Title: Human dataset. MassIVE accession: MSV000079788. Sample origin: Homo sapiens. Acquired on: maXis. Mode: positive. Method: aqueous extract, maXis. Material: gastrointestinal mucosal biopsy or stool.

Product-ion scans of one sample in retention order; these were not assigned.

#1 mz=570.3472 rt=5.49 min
102.0673, 34.5
124.0796, 26.2
131.0695, 5.3
133.0852, 100.0
134.0883, 8.0
144.0760, 36.5
146.0930, 12.9
155.0988, 17.2
166.0883, 12.2
168.1064, 7.4
175.0950, 6.8
177.1112, 63.9
188.1022, 7.5
221.1385, 15.9
393.2090, 8.9
437.2359, 6.1
481.2608, 5.8
525.2869, 5.8

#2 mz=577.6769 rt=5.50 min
102.0674, 16.9
124.0800, 17.7
133.0855, 100.0
134.0898, 7.8
137.0643, 4.4
144.0760, 42.8
146.0925, 11.3
155.0983, 10.7
166.0892, 24.2
174.0725, 4.9
175.0964, 5.1
177.1116, 59.6
178.1154, 5.0
188.1020, 17.8
210.1148, 5.7
221.1377, 18.3
265.1623, 5.3
569.3149, 5.8

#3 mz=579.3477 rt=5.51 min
102.0673, 49.0
111.0720, 4.4
115.0746, 5.4
124.0801, 31.9
131.0688, 6.2
133.0855, 100.0
134.0896, 5.0
144.0761, 13.0
146.0926, 20.9
155.0977, 21.3
166.0889, 9.9
168.1055, 4.3
175.0957, 6.4
177.1112, 55.0
178.1143, 4.2
188.1041, 5.6
199.1245, 6.2
221.1371, 8.2

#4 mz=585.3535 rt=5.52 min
102.0669, 34.6
124.0803, 23.7
133.0856, 100.0
134.0887, 7.9
144.0763, 35.6
146.0931, 21.3
155.0985, 19.5
166.0891, 18.8
168.1062, 10.5
175.0955, 7.1
177.1117, 66.6
178.1151, 9.8
188.1007, 9.4
190.1184, 8.0
199.1228, 6.9
221.1376, 20.2
265.1632, 7.0
437.2315, 7.7

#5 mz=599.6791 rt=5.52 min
102.0676, 16.8
124.0799, 9.7
133.0858, 100.0
134.0890, 9.4
138.0308, 15.1
144.0766, 81.8
152.0588, 10.3
166.0895, 58.5
177.1117, 81.4
188.1022, 39.6
204.0702, 10.8
210.1150, 21.2
221.1378, 29.6
232.1283, 12.6
254.1391, 13.7
265.1636, 10.1
375.1963, 10.5
419.2234, 9.5

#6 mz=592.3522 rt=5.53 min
102.0668, 22.2
124.0796, 19.6
133.0854, 100.0
137.0608, 7.0
144.0759, 44.2
146.0928, 13.5
155.0970, 15.9
166.0892, 31.1
168.1065, 6.6
174.0714, 6.4
175.0933, 7.5
177.1120, 66.8
188.1015, 24.5
221.1371, 28.2
232.1275, 10.8
265.1626, 6.6
391.1903, 7.0
437.2375, 7.9

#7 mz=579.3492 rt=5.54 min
102.0672, 49.6
111.0722, 3.3
117.0908, 4.0
124.0796, 39.6
131.0691, 6.0
133.0854, 100.0
134.0900, 12.0
144.0757, 8.9
146.0928, 16.5
155.0976, 15.7
166.0889, 5.2
168.1066, 6.4
177.1114, 35.7
178.1130, 5.3
188.1049, 3.9
221.1362, 7.8
265.1625, 4.1
375.1959, 4.2

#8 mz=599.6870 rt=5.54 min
102.0669, 26.3
124.0801, 28.6
131.0691, 9.3
133.0853, 100.0
134.0898, 7.5
144.0764, 34.4
146.0928, 18.9
155.0970, 18.4
166.0891, 27.9
168.1053, 8.4
175.0957, 7.8
177.1115, 69.3
178.1148, 7.4
188.1019, 16.2
210.1153, 7.6
221.1377, 21.7
349.1818, 8.0
525.2877, 6.9

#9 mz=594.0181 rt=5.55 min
102.0669, 45.4
111.0719, 6.9
113.0598, 6.8
124.0791, 33.0
131.0681, 7.7
133.0860, 100.0
134.0886, 9.2
144.0759, 15.1
146.0926, 26.0
155.0976, 24.0
166.0890, 8.7
168.1051, 8.8
175.0962, 6.6
177.1115, 47.2
178.1163, 7.3
188.1025, 8.2
221.1377, 11.0
265.1658, 4.7

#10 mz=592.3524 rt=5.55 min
102.0674, 42.8
111.0723, 5.7
124.0800, 28.8
131.0688, 5.9
133.0852, 100.0
134.0875, 5.5
144.0762, 9.1
146.0924, 18.4
155.0981, 11.1
166.0883, 7.7
168.1059, 4.0
175.0939, 7.3
177.1110, 50.2
178.1134, 3.6
188.1008, 7.1
210.1137, 3.1
221.1369, 11.5
265.1623, 3.5

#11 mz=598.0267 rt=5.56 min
102.0668, 33.9
111.0718, 6.7
124.0805, 30.1
131.0697, 8.7
133.0855, 100.0
144.0760, 22.5
146.0930, 26.3
155.0985, 13.1
166.0898, 13.4
168.1056, 6.6
175.0959, 6.8
177.1116, 64.4
178.1160, 6.7
188.1021, 8.3
199.1252, 7.4
221.1381, 14.5
265.1632, 5.9
349.1824, 5.2

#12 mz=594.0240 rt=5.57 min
102.0669, 49.3
111.0715, 4.8
113.0589, 4.0
115.0746, 4.9
117.0910, 7.4
124.0797, 32.3
133.0849, 100.0
134.0883, 4.9
144.0771, 9.7
146.0922, 19.8
155.0983, 15.7
166.0875, 6.4
168.1064, 4.5
175.0958, 6.5
177.1111, 46.1
178.1141, 6.8
221.1365, 10.5
265.1643, 6.0

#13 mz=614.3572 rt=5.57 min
102.0671, 30.0
124.0803, 27.8
133.0856, 100.0
134.0885, 12.2
144.0757, 66.5
146.0931, 16.2
147.0379, 9.7
155.0982, 16.3
160.0447, 13.8
166.0891, 38.1
175.0937, 9.4
177.1111, 72.6
178.1168, 8.9
188.1023, 23.2
210.1154, 9.5
221.1370, 26.9
393.2061, 8.5
525.2868, 9.3

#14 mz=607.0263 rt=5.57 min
102.0673, 31.3
111.0721, 6.8
124.0800, 24.7
131.0703, 3.8
133.0850, 100.0
134.0893, 6.2
144.0750, 17.5
146.0925, 24.0
155.0981, 23.5
166.0883, 16.5
168.1057, 6.1
175.0943, 4.6
177.1113, 58.8
188.1017, 6.7
199.1226, 9.5
210.1139, 4.0
221.1368, 12.3
393.2029, 5.0

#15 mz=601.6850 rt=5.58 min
102.0668, 42.6
124.0792, 20.6
131.0693, 13.6
133.0849, 100.0
134.0887, 8.6
144.0770, 29.2
146.0931, 19.5
155.0976, 14.6
166.0880, 19.3
168.1057, 9.6
177.1114, 65.3
188.1002, 7.2
191.7681, 6.8
210.1173, 8.2
221.1364, 20.7
265.1658, 6.5
437.2390, 6.5
481.2544, 9.5

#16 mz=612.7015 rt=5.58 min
102.0663, 41.7
124.0804, 29.2
131.0695, 5.7
133.0850, 100.0
134.0889, 9.1
144.0762, 29.2
146.0923, 18.3
155.0970, 17.7
166.0882, 25.1
168.1059, 5.4
175.0945, 5.6
177.1113, 69.3
188.1019, 10.9
199.1257, 8.7
210.1144, 10.0
221.1366, 23.3
265.1630, 5.2
437.2297, 5.5

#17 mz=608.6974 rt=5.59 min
102.0671, 41.0
111.0712, 3.5
113.0576, 5.3
115.0733, 4.7
124.0790, 34.3
131.0700, 5.3
133.0848, 100.0
134.0886, 9.3
144.0744, 10.3
146.0928, 17.6
155.0971, 17.0
166.0863, 5.7
175.0945, 5.3
177.1100, 55.9
178.1138, 4.8
191.1155, 3.0
199.1217, 3.9
221.1358, 6.9

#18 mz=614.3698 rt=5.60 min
102.0667, 38.4
124.0788, 29.2
131.0707, 11.3
133.0850, 100.0
134.0884, 7.8
144.0760, 33.4
146.0925, 28.9
155.0977, 12.3
166.0892, 14.4
168.1037, 14.0
175.0961, 7.1
177.1103, 69.3
178.1145, 8.3
188.0993, 12.3
190.1194, 6.3
199.1219, 8.7
221.1361, 17.3
265.1603, 6.1

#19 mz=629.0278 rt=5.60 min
102.0659, 40.2
124.0795, 23.3
133.0846, 100.0
134.0881, 8.7
144.0759, 57.6
146.0920, 23.9
155.0968, 15.0
166.0882, 38.0
168.1056, 14.4
177.1105, 90.3
178.1120, 11.5
188.1018, 36.0
190.1175, 7.1
210.1131, 9.2
221.1358, 22.2
349.1751, 6.8
481.2570, 8.6
567.2927, 10.0

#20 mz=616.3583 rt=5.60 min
102.0663, 30.6
111.0725, 7.9
124.0786, 26.6
133.0846, 100.0
134.0893, 8.0
144.0761, 31.4
146.0921, 21.5
155.0979, 24.2
166.0905, 21.9
168.1058, 8.3
177.1100, 52.8
188.1042, 19.6
199.1233, 13.6
221.1371, 19.8
349.1776, 8.3
393.2034, 6.7
437.2357, 8.4
525.2838, 7.8

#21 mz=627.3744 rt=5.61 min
102.0673, 27.1
117.0905, 6.5
124.0794, 19.6
133.0846, 100.0
134.0880, 8.3
144.0760, 26.0
146.0929, 19.7
155.0970, 17.9
166.0886, 26.3
168.1041, 7.2
177.1109, 53.5
178.1124, 6.9
188.1001, 11.0
210.1132, 7.4
221.1375, 19.9
613.3346, 6.3
624.0302, 27.3
625.0324, 7.0

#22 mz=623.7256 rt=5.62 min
133.0886, 2.7
393.9810, 2.4
413.9865, 2.0
455.9988, 2.3
476.0042, 2.8
478.0008, 4.6
540.0189, 11.1
558.0308, 3.5
622.0454, 100.0

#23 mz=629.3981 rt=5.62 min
102.0701, 34.3
124.0829, 40.2
131.0721, 9.2
133.0888, 98.0
142.0927, 8.7
144.0797, 43.3
146.0969, 21.9
155.1008, 17.7
166.0936, 46.0
168.1107, 10.1
175.0992, 12.2
177.1158, 100.0
178.1200, 8.6
188.1090, 11.0
190.1257, 8.1
221.1431, 16.0
265.1695, 9.4
437.2484, 8.6

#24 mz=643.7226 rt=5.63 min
102.0695, 19.2
124.0834, 16.9
131.0744, 9.6
133.0886, 100.0
144.0797, 80.0
146.0964, 19.1
155.1022, 17.9
166.0925, 48.5
168.1102, 10.7
177.1161, 71.8
178.1206, 15.4
188.1087, 27.1
210.1213, 24.0
221.1440, 32.2
232.1372, 11.7
254.1467, 10.8
437.2467, 9.3
481.2719, 9.5

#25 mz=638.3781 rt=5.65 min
102.0661, 41.7
117.0899, 7.7
124.0792, 27.5
131.0670, 8.0
133.0838, 100.0
134.0882, 10.8
138.0275, 6.1
144.0742, 13.4
146.0922, 19.0
155.0965, 12.6
166.0865, 14.9
168.1028, 6.3
175.0919, 8.9
177.1093, 45.4
178.1116, 5.7
188.1005, 9.7
221.1345, 14.7
602.0092, 5.8

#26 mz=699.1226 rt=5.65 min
110.0695, 100.0
120.0785, 77.3
128.1053, 32.1
169.0946, 54.0
173.1252, 91.8
181.1079, 25.0
183.1114, 28.1
201.1207, 60.4
209.1004, 46.1
223.1535, 38.2
280.1364, 59.8
298.1363, 45.1
365.2223, 39.7
393.2175, 42.7
478.3058, 29.4
494.2663, 25.2
506.3031, 33.9
607.3483, 28.1

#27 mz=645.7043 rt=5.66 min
102.0659, 25.0
124.0784, 30.4
131.0655, 9.0
133.0837, 100.0
144.0753, 32.3
146.0927, 31.2
155.0966, 18.8
166.0865, 23.9
177.1102, 39.8
179.0952, 8.6
188.0981, 11.0
190.1180, 15.2
199.1221, 12.7
210.1127, 19.8
221.1366, 13.3
223.1533, 8.9
483.2722, 8.7
644.0027, 19.1

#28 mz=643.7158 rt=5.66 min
102.0655, 16.8
113.0561, 11.7
117.0971, 10.4
124.0777, 32.8
129.1035, 17.0
131.0701, 10.2
133.0837, 100.0
135.0912, 10.8
144.0741, 34.1
146.0908, 21.8
152.0615, 13.2
155.0951, 20.8
166.0871, 31.7
175.0930, 17.7
177.1109, 63.8
188.0997, 13.1
221.1343, 13.3
602.0102, 22.7

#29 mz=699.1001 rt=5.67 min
110.0661, 100.0
120.0753, 68.3
128.1012, 24.4
141.0956, 32.5
159.1052, 25.3
169.0901, 50.6
173.1199, 93.6
187.1357, 35.1
201.1140, 67.0
209.0929, 42.0
223.1434, 26.0
251.1391, 24.3
280.1263, 56.6
298.1254, 45.8
365.2104, 28.0
393.2066, 59.6
494.2493, 24.0
506.2847, 41.7

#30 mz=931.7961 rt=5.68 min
110.0658, 67.5
120.0749, 100.0
129.0957, 62.8
136.0689, 38.9
159.1043, 44.9
169.0887, 49.3
205.1091, 35.4
209.0915, 45.4
216.0851, 33.4
223.1441, 36.9
296.1819, 45.5
298.1241, 35.9
385.2278, 35.6
465.1085, 39.6
593.3136, 56.7
706.3945, 55.2
707.3987, 32.3
931.7993, 88.5

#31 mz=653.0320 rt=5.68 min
102.0630, 57.3
111.0683, 11.6
115.0730, 9.3
117.0863, 9.4
124.0739, 51.8
129.0980, 9.5
131.0642, 12.1
133.0794, 100.0
137.0554, 9.2
144.0686, 20.6
146.0859, 44.3
155.0923, 15.1
166.0830, 8.9
168.0970, 8.0
175.0856, 12.5
177.1040, 58.0
188.0930, 9.2
221.1305, 13.5

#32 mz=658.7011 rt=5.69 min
102.0611, 25.3
124.0736, 24.4
131.0612, 8.0
133.0796, 100.0
144.0695, 17.0
146.0859, 13.5
155.0911, 10.4
166.0807, 12.6
175.0908, 9.8
177.1035, 43.3
178.1037, 11.5
188.0947, 19.3
221.1261, 10.0
232.1196, 8.6
243.1146, 7.9
393.1920, 9.5
507.2506, 8.3
601.9976, 9.7

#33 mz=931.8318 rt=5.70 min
110.0701, 77.0
120.0787, 100.0
129.1015, 82.5
136.0741, 59.9
159.1117, 70.8
169.0968, 44.0
185.1249, 54.0
201.1193, 53.3
209.0988, 42.1
261.1567, 33.4
296.1946, 40.7
385.2401, 41.0
465.1234, 67.3
536.1609, 37.8
565.3389, 33.9
593.3362, 38.2
706.4139, 63.8
931.8339, 59.1

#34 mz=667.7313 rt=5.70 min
87.0439, 8.1
102.0667, 36.4
124.0796, 25.8
131.0692, 11.4
133.0844, 79.2
144.0748, 17.1
146.0924, 24.3
155.0988, 19.6
166.0893, 8.2
175.0953, 7.4
177.1104, 41.3
221.1372, 10.6
280.1320, 7.7
540.0070, 8.1
558.0070, 8.4
622.0236, 100.0
622.0974, 8.3
623.0309, 16.5

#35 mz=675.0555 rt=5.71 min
102.0668, 45.0
124.0773, 40.0
133.0843, 100.0
144.0735, 26.0
146.0927, 23.8
152.0500, 18.3
159.0331, 17.7
166.0858, 26.4
168.1058, 27.5
175.0953, 18.1
177.1093, 74.6
178.1184, 19.7
188.1043, 31.0
210.1125, 22.5
212.1291, 21.0
221.1366, 41.9
254.1414, 23.4
622.0148, 18.1

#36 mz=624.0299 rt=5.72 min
393.9676, 3.3
415.9692, 2.1
455.9847, 2.5
475.9894, 2.5
477.9853, 5.0
540.0022, 11.9
558.0122, 4.1
622.0264, 100.0
624.0288, 2.4

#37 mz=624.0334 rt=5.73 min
393.9691, 3.0
455.9858, 2.9
475.9917, 3.2
477.9879, 4.7
540.0051, 10.7
558.0142, 4.1
622.0285, 100.0
624.0318, 2.1

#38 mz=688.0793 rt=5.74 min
120.0784, 26.1
124.0794, 45.1
129.1020, 30.6
131.0708, 20.5
133.0858, 100.0
136.0745, 19.9
144.0757, 34.2
155.0891, 16.9
177.1100, 58.3
188.1032, 20.1
199.0676, 18.6
221.1349, 18.6
339.1859, 16.5
414.9601, 21.1
519.9996, 15.4
540.0034, 27.8
602.0217, 30.3
639.3766, 16.7

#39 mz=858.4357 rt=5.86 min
120.0805, 56.0
129.1010, 73.3
136.0745, 83.7
141.0991, 22.4
166.0853, 29.6
185.1635, 59.5
213.0868, 38.1
213.1582, 100.0
214.1630, 28.5
226.1536, 27.7
235.1428, 24.1
284.1268, 24.9
312.2271, 59.5
383.1946, 28.6
431.1473, 30.1
465.1274, 36.8
529.7863, 24.1
578.2985, 27.0

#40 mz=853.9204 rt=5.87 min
101.0728, 28.3
120.0796, 38.8
129.1022, 74.1
136.0740, 100.0
171.1481, 62.1
185.1627, 56.2
199.1428, 48.9
200.1454, 37.9
212.1015, 28.8
213.1576, 77.2
226.1536, 29.5
362.2042, 41.5
546.7589, 26.8
672.8145, 27.5
673.3295, 31.5
673.8176, 27.0
754.3412, 40.2
754.8682, 26.1

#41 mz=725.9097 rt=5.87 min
110.0727, 65.1
120.0796, 66.5
129.1012, 41.9
136.0740, 23.7
169.0970, 28.9
185.1272, 25.4
185.1637, 100.0
187.1413, 44.1
209.1018, 32.4
213.1581, 67.8
215.1367, 34.2
223.1530, 24.5
365.2292, 23.4
394.2320, 26.4
445.2011, 27.1
466.2764, 26.7
607.3522, 32.4
637.8415, 26.0

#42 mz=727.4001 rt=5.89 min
110.0703, 50.5
111.0724, 32.4
120.0796, 53.4
129.1057, 17.3
185.1643, 100.0
186.1640, 19.3
187.1454, 30.2
201.1178, 22.7
209.0996, 25.2
213.1576, 34.7
223.1544, 22.7
258.1446, 17.5
280.1374, 18.6
298.1368, 20.3
453.2602, 18.7
466.2742, 21.3
494.2754, 32.2
607.3522, 43.1

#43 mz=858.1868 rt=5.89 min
120.0829, 32.8
129.1012, 46.5
136.0761, 43.2
169.0947, 32.4
185.1639, 42.7
213.0831, 17.6
213.1580, 100.0
226.1533, 20.2
228.1370, 17.2
235.1413, 16.5
256.1375, 22.3
260.1085, 16.9
284.1254, 18.6
305.0959, 21.3
312.2280, 28.3
323.1705, 18.5
471.3357, 22.0
578.2966, 17.0

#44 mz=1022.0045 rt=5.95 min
136.0746, 26.5
171.1129, 26.5
173.0913, 32.0
183.0759, 71.8
201.0874, 100.0
202.0900, 32.5
217.0824, 25.8
244.0944, 27.0
302.1347, 25.3
330.1286, 31.5
331.1271, 31.8
342.2056, 28.8
413.1646, 69.0
431.1751, 88.7
472.2006, 33.8
484.2089, 63.5
485.1982, 28.3
628.2567, 35.8

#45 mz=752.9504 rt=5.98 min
120.0802, 72.2
129.1008, 100.0
130.0667, 36.5
136.0790, 49.1
159.0908, 82.6
169.0959, 28.1
172.1102, 28.1
173.1281, 28.5
185.1617, 37.5
215.1382, 33.3
216.1048, 29.0
225.1206, 30.8
229.1168, 29.3
244.0912, 43.4
247.1384, 32.5
540.0076, 29.5
622.0375, 34.0
709.9324, 41.7

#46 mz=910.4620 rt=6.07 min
110.0717, 37.6
120.0801, 21.4
129.1014, 77.4
136.0752, 34.9
183.0755, 24.9
185.1632, 73.6
197.1294, 32.4
213.0840, 29.5
213.1585, 100.0
240.1328, 23.7
249.1594, 21.3
253.1138, 29.8
256.1453, 23.9
312.2285, 76.3
313.2303, 30.8
475.2862, 25.7
476.3009, 21.8
672.8181, 21.1

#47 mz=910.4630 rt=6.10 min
120.0806, 13.8
129.1021, 21.1
136.0757, 16.9
159.0909, 6.6
185.1639, 26.9
213.1583, 100.0
214.1642, 10.9
235.1423, 12.1
253.1175, 11.6
263.1445, 8.3
284.1352, 6.9
312.2269, 49.4
313.2317, 10.6
447.2979, 11.7
672.8220, 13.6
673.3195, 10.6
673.8344, 7.7
754.3619, 8.4

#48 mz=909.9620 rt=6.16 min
120.0788, 42.0
129.1013, 62.5
136.0750, 22.0
181.1056, 24.6
199.1069, 43.8
209.1053, 31.2
213.1590, 100.0
223.1565, 22.4
226.1187, 27.7
235.0999, 25.5
260.1316, 22.4
297.1219, 24.2
309.1597, 23.1
312.2258, 29.0
322.1826, 43.6
590.7880, 22.2
773.3383, 22.4
862.4830, 23.5

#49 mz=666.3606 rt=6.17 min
116.0719, 7.5
129.1029, 7.5
133.0649, 7.8
133.0833, 15.7
146.0999, 8.1
224.9596, 7.9
226.1534, 9.5
301.0009, 7.6
391.2015, 8.1
415.9649, 7.7
431.0837, 8.1
461.2340, 8.4
479.8865, 7.5
487.2471, 8.5
558.0120, 9.0
561.3680, 8.0
622.0262, 100.0
623.0348, 42.9

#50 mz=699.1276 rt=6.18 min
110.0698, 45.9
111.0752, 11.8
120.0817, 21.5
129.1014, 12.8
132.1023, 27.7
169.0974, 18.2
173.1290, 13.3
223.1536, 15.4
231.1690, 11.9
251.1468, 14.2
262.1263, 28.0
280.1391, 100.0
281.1424, 27.2
298.1373, 30.2
322.1872, 11.2
345.6837, 9.3
365.2298, 12.7
393.2216, 28.2

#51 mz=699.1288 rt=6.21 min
110.0709, 42.1
120.0798, 41.8
129.1008, 22.3
132.1012, 20.8
141.1008, 15.3
169.0935, 13.7
201.1212, 22.0
223.1530, 20.0
231.1642, 15.2
249.1167, 13.8
251.1508, 15.5
252.1413, 14.0
280.1393, 100.0
281.1413, 24.2
365.2268, 19.0
393.2267, 16.6
394.2354, 16.1
546.2662, 14.4

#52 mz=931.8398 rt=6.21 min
110.0688, 39.1
120.0834, 27.8
125.0738, 29.9
129.1012, 47.1
136.0738, 40.6
169.0958, 25.5
185.0942, 28.0
226.1207, 25.7
231.1066, 23.2
235.1255, 26.6
256.1248, 24.5
263.1021, 23.4
280.1402, 100.0
283.1404, 26.4
305.1026, 28.2
365.2299, 28.0
393.2219, 46.7
465.1275, 34.5

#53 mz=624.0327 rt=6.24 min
393.9698, 2.8
455.9861, 3.2
475.9928, 2.4
477.9887, 4.9
540.0053, 11.7
558.0143, 4.0
622.0287, 100.0

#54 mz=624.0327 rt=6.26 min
393.9692, 3.3
415.9710, 2.2
455.9850, 2.8
475.9928, 3.2
477.9883, 4.4
540.0049, 12.2
558.0143, 3.8
622.0287, 100.0
624.0326, 2.2

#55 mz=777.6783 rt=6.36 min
120.0804, 81.5
129.1019, 100.0
136.0738, 21.1
142.0890, 18.4
159.0852, 18.2
173.1277, 27.9
183.1140, 19.3
187.1077, 20.0
201.1217, 23.7
226.0760, 25.5
231.1708, 27.8
240.1287, 27.3
344.1397, 20.8
372.1970, 29.3
393.2254, 20.0
471.7047, 21.2
511.2874, 19.1
678.3548, 17.9

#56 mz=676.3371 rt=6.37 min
104.0522, 57.2
120.0800, 23.2
129.1017, 42.8
159.0905, 21.4
188.0699, 91.6
203.1197, 27.8
205.0959, 57.3
217.0822, 30.4
242.1812, 18.4
245.0945, 100.0
246.0978, 24.7
276.1312, 29.4
344.1625, 60.6
364.1491, 33.6
370.2439, 18.3
431.1952, 21.1
532.2858, 28.2
542.2227, 20.8

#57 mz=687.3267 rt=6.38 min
104.0526, 100.0
120.0810, 53.6
129.1003, 35.1
188.0706, 65.3
205.0938, 65.1
217.0828, 26.5
245.0948, 72.6
246.0987, 31.9
276.1282, 30.2
286.1435, 28.6
298.1081, 32.3
344.1640, 74.2
365.1543, 30.2
426.1733, 33.3
540.0040, 29.0
554.2219, 28.8
602.0203, 51.1
687.3310, 32.1

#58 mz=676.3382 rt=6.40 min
104.0525, 77.8
120.0798, 29.8
129.1012, 43.0
146.0590, 13.1
159.0909, 15.9
188.0696, 100.0
203.1209, 14.3
205.0964, 56.9
217.0822, 38.1
245.0943, 80.3
276.1329, 15.6
300.1376, 12.9
316.1676, 13.7
344.1626, 43.8
364.1493, 27.5
413.1813, 12.7
532.2856, 17.7
542.2303, 17.1

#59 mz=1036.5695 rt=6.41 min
110.0701, 100.0
120.0803, 73.0
129.1012, 43.8
136.0732, 38.2
141.1040, 32.5
169.0965, 38.2
201.0676, 35.8
201.1022, 41.2
229.0999, 37.5
231.1694, 30.2
237.1335, 28.1
244.0866, 36.1
314.1496, 27.4
350.1703, 41.7
588.3107, 27.2
706.4244, 48.5
707.4259, 27.4
864.4517, 39.4

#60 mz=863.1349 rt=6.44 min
110.0717, 19.6
120.0826, 23.2
129.1019, 100.0
136.0753, 20.1
141.1009, 20.0
159.0897, 33.2
160.0934, 21.7
167.0753, 23.2
169.0951, 20.9
169.1329, 20.6
173.0909, 21.7
185.0914, 20.1
197.1246, 19.6
215.1413, 19.3
216.0926, 19.0
237.1290, 19.8
256.1292, 20.8
329.1416, 27.4

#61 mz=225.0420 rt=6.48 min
113.9593, 6.3
133.0150, 10.1
137.0986, 7.5
149.0234, 12.7
172.0124, 6.4
178.9159, 7.0
178.9629, 7.8
190.9994, 100.0
192.0006, 17.5
192.9994, 11.8
194.9937, 8.4
197.9725, 7.3
207.0312, 37.0
208.0316, 23.6
209.0101, 50.6
210.0117, 41.0
211.0059, 15.8
225.0417, 99.8

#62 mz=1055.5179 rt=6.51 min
120.0798, 60.3
129.1014, 100.0
159.0907, 22.4
187.1072, 49.8
215.1023, 60.7
228.1692, 20.4
231.0597, 20.8
231.1681, 44.1
233.1631, 34.3
243.1335, 32.4
244.0904, 30.6
261.1588, 43.2
326.1381, 20.5
330.1300, 29.9
356.2286, 21.4
390.2016, 19.9
414.2359, 24.1
676.2253, 19.2

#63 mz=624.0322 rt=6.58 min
393.9698, 2.6
415.9715, 2.2
455.9858, 2.3
475.9932, 2.7
477.9879, 4.5
540.0054, 12.6
558.0165, 4.1
622.0295, 100.0

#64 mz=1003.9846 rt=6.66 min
120.0795, 100.0
129.1024, 55.8
157.1312, 15.4
187.0739, 15.9
216.0957, 38.9
242.1498, 14.4
259.1056, 24.2
316.1076, 14.2
356.1441, 20.1
364.1541, 22.5
630.4159, 17.5
712.3304, 14.3
716.4405, 19.9
716.9418, 16.2
823.5089, 20.9
824.0163, 24.6
840.3823, 20.3
997.0729, 16.2

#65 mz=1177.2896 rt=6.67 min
120.0801, 71.2
129.1019, 100.0
216.0966, 32.7
259.1058, 35.6
364.1526, 25.6
716.4410, 29.2
716.9390, 29.4
772.9853, 28.8
823.5099, 31.3
824.0061, 36.4
824.5097, 28.2
889.0270, 37.8
889.5325, 33.9
996.5667, 25.2
997.5723, 25.4
1047.1053, 41.0
1047.5957, 41.3
1048.1022, 34.4

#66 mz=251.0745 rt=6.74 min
60.0405, 11.5
93.9912, 12.4
102.9944, 10.3
111.9970, 10.3
115.9569, 18.1
121.0247, 14.7
130.0124, 10.5
149.0224, 100.0
149.0605, 11.0
152.9639, 11.8
158.0003, 10.4
163.0135, 17.4
163.9417, 12.0
166.9800, 18.5
176.9962, 16.8
186.0096, 22.6
195.0113, 37.6
207.0364, 14.5

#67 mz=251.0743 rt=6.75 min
63.9083, 9.8
115.9590, 14.3
121.0276, 15.6
135.0396, 10.4
139.0130, 10.2
149.0224, 100.0
158.0002, 9.7
166.9743, 18.7
167.9181, 11.0
170.9739, 15.7
177.0589, 14.9
178.9787, 11.0
179.9942, 15.6
184.9943, 10.8
186.0031, 17.5
195.0126, 17.1
196.0614, 9.3
202.9949, 9.8

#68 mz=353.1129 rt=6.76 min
93.9874, 21.5
102.9934, 12.5
130.0104, 30.5
139.0161, 14.0
149.0228, 64.6
160.9940, 12.5
167.9960, 20.8
177.0519, 13.8
186.0060, 36.8
195.0127, 100.0
204.0170, 39.6
206.0153, 16.9
209.0251, 19.4
223.0475, 26.4
243.0522, 14.0
255.9329, 13.1
256.9293, 25.6
269.0335, 16.6

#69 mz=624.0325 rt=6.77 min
393.9708, 3.0
415.9713, 2.8
455.9860, 2.5
475.9936, 3.9
477.9888, 5.6
540.0049, 13.3
558.0159, 4.2
622.0296, 100.0
624.0323, 2.5

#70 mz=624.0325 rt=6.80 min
331.9530, 2.1
393.9695, 3.0
413.9764, 2.1
455.9861, 2.5
475.9923, 3.1
477.9877, 5.6
540.0047, 12.1
558.0158, 4.2
622.0300, 100.0
624.0305, 2.2

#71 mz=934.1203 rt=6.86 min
104.0525, 27.3
110.0704, 54.9
120.0801, 100.0
129.1014, 69.5
136.0748, 37.0
156.0752, 24.4
159.0902, 42.5
186.0863, 26.5
213.0869, 28.9
220.1058, 22.7
227.0993, 26.3
227.1549, 23.6
235.1079, 26.3
237.1312, 43.6
244.0920, 57.8
251.1475, 34.5
284.1248, 30.7
811.7900, 26.6

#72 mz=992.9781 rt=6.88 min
104.0522, 35.5
110.0698, 61.7
120.0792, 62.4
129.1016, 81.3
159.0907, 93.8
217.0800, 34.8
237.1322, 61.0
244.0913, 35.5
245.0919, 70.7
262.1023, 100.0
344.1625, 51.7
373.1319, 33.8
391.1460, 59.3
504.2245, 46.3
542.2258, 47.5
651.2887, 36.0
707.3060, 30.7
820.3908, 36.5

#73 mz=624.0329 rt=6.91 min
331.9528, 2.0
393.9691, 3.0
415.9712, 2.0
455.9865, 2.1
475.9918, 3.0
477.9879, 3.9
540.0049, 11.8
558.0152, 4.3
622.0291, 100.0
624.0325, 2.3

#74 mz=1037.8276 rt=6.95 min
104.0525, 64.0
120.0794, 34.1
129.1021, 37.2
136.0760, 18.9
159.0912, 36.1
212.1040, 22.5
245.0936, 100.0
246.1008, 17.5
344.1617, 38.6
347.2257, 29.1
364.1446, 20.5
413.1885, 18.2
431.1948, 18.4
476.2849, 18.5
542.2263, 36.3
560.2308, 28.0
737.4140, 17.7
1037.8292, 46.3
